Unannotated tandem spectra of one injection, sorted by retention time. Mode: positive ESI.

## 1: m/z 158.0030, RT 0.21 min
141.9698:100 150.9757:52 96.9439:48 123.9598:43 132.9649:43 105.9493:37 133.9811:36 114.9544:35 87.9387:31 142.9866:20

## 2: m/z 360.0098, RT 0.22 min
84.9608:100 220.8743:78 238.8855:42 192.8850:34 256.8937:33 274.9054:32 210.8929:29 204.8912:24 356.7868:23 214.9179:23

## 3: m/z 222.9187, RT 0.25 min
164.9204:100 136.9310:53 154.9404:32 84.9601:30 118.9222:26 192.8803:24 130.8877:20 176.8829:10 148.8989:9 176.9017:9

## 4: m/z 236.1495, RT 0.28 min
236.1500:100 84.9603:29 136.9263:16 156.9784:11 196.8598:10 194.8646:9 210.8919:8 138.9674:7 198.9424:7 212.8785:7

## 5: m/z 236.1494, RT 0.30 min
236.1494:100 136.9313:21 100.9921:20 210.8902:15 154.9349:15 156.9814:13 128.9846:11 192.8792:11 174.9931:9 113.0071:8

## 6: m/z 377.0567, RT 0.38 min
259.0298:100 241.0194:77 277.0398:35 223.0089:26 159.0138:21 260.0315:18 213.0251:16 231.0352:15 242.0224:14 177.0246:13

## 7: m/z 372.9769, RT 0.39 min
156.9810:100 174.9916:61 193.0018:31 259.0295:13 241.0189:12 272.9633:11 254.9478:8 138.9710:8 154.9379:7 136.9287:7

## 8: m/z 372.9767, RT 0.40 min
156.9812:100 174.9908:66 193.0006:22 272.9619:11 136.9242:10 138.9698:7 254.9474:6 154.9322:6 110.9785:5 176.9971:5

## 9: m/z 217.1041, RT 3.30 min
170.1538:100 171.1568:16 100.0762:16 111.0453:10 198.1499:9 152.1423:5 154.9306:4

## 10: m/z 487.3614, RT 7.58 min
487.3613:100 375.1711:16 319.1095:12 80.9490:6 376.1754:5 263.0472:4 320.1121:4 209.0792:4 123.0414:3 431.2306:2

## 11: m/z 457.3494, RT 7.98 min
457.3486:100 343.2192:8 123.0428:7 123.0815:6 109.1002:5 128.9515:5

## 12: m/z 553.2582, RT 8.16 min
553.2546:100 550.6266:25 551.6327:13 181.0834:7 237.1093:6 551.3414:6 137.0592:5 419.1798:5 80.9478:4 221.1104:4

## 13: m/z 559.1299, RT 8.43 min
559.1317:100 357.0682:4 223.0659:2 137.0573:2 557.2559:2 209.0813:2 297.1332:2 287.0039:2 285.0103:2 356.0715:1

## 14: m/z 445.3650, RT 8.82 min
445.3663:100 443.3472:11 443.2312:6 123.0434:6 387.2481:4 108.0550:4 251.1271:3 389.3406:3 369.1875:3

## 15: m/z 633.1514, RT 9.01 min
633.1488:100 357.0677:6 123.0410:3 631.4921:2 355.0665:2 251.1242:2 197.0754:2 631.4371:2 225.0448:2 285.0132:1

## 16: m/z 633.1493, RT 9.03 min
633.1505:100 123.0426:14 237.1125:8 197.0781:7 253.1035:7 631.4864:6 181.0833:6 221.1133:5 137.0578:5 351.1752:5

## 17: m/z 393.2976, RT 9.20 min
393.2973:100 281.1715:11 149.0232:4 391.2161:2 335.1800:2 193.0849:2 184.8874:2 181.0847:1 277.1422:1 195.0977:1

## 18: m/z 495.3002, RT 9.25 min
495.3004:100 123.0416:10 237.1091:7 179.0682:7 181.0843:5 209.0748:5 493.2419:4 253.1005:4 137.0559:3 221.1177:3

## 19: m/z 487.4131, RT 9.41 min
487.4116:100 123.0428:6 485.3938:5 197.0782:5 485.2966:4 184.8890:3 209.0781:3 226.9496:3 181.0847:3 137.0563:3

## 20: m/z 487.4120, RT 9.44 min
487.4118:100 485.3922:23 209.0790:17 123.0426:12 197.0776:12 184.8868:11 216.9228:11 221.1144:10 485.3318:10 80.9469:9

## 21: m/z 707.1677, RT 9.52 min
707.1695:100 123.0422:4 223.0935:3 137.0573:3 237.1072:3 323.1466:2 295.1487:2 197.0827:2 209.0793:2 311.1416:2

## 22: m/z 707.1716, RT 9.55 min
707.1682:100 123.0425:19 237.1091:15 705.5226:12 705.4618:11 137.0570:11 323.1479:11 195.0976:10 293.1383:8 267.1236:8

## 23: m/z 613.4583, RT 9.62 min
613.4586:100 611.4216:30 237.1086:21 251.1260:18 123.0416:17 235.1274:17 611.9326:16 181.0819:16 209.0785:15 253.1076:13

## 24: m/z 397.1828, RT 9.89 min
394.3466:100 395.3503:44 134.0967:12 323.2616:3

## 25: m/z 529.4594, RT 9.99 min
529.4591:100 527.4392:13 123.0423:9 209.0798:6 137.0578:5 197.0796:4 181.0845:4 179.0690:3 527.2490:3 211.0960:3

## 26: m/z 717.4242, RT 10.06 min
670.4080:100 669.4036:59 671.4147:42 702.4022:20 717.4284:20 497.2785:16 703.4116:11 123.0402:9 137.0558:8 672.4173:8

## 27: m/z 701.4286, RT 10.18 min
701.4315:100 197.0781:9 323.1456:7 181.0844:7 698.4886:7 237.1095:6 179.0708:6 123.0415:6 698.9930:6 193.0822:6

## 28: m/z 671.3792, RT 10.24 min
671.3817:100 237.1084:33 197.0775:28 137.0571:24 123.0428:23 195.1001:19 209.0782:17 253.1044:17 669.5463:16 323.1453:16

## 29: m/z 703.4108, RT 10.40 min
671.3825:100 703.4106:46 672.3851:36 123.0417:23 137.0571:19 701.5644:16 197.0790:16 701.4324:15 323.1494:13 237.1101:11

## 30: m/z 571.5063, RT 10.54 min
571.5045:100 123.0416:24 137.0571:16 569.4863:15 197.0783:14 209.0774:14 569.2982:12 193.0826:12 195.0993:10 237.1072:9

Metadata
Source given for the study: fish gut microbiome
MS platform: maXis
Material: gut microbiome culture with seaweed
Method: maXis LC-MS/MS
Data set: Seaweed Digestion Cultures
